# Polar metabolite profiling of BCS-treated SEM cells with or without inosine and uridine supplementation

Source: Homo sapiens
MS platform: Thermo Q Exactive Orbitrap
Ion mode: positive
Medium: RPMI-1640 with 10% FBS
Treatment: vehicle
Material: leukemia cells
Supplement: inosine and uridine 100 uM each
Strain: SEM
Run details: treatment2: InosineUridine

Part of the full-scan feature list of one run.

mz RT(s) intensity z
165.051 612 1.7e5 -
213.087 612 1.7e5 -
286.076 612 1.7e5 -
627.948 612 1.7e5 -
366.096 612 1.6e5 -
295.113 612 1.6e5 -
189.051 612 8.3e4 -
436.108 612 8.3e4 -
333.093 612 7.9e4 -
574.000 612 6.7e4 -
142.050 612 5.6e4 -
760.976 614 1.3e5 -
567.969 614 1.2e5 -
563.922 614 9.2e4 -
237.164 614 7.8e4 -
242.175 614 7.5e4 -
269.211 614 6.4e4 -
246.985 615 7.2e5 -
133.079 615 8.4e4 -
564.921 615 8.0e4 -
350.326 615 6.9e4 -
118.065 615 6.8e4 -
236.057 615 6.2e4 -
429.040 615 6.2e4 -
337.329 615 6.0e4 -
102.128 616 5.2e5 -
364.067 616 2.5e5 -
546.999 616 2.2e5 -
551.952 616 2.1e5 -
184.084 616 1.3e5 -
231.050 616 1.3e5 -
399.104 616 7.2e4 -
708.487 616 7.0e4 -
381.082 617 6.7e5 -
759.974 617 3.5e5 -
283.078 617 1.1e5 -
207.061 617 9.4e4 -
218.046 617 8.5e4 -
507.964 617 7.8e4 -
346.057 617 7.1e4 -
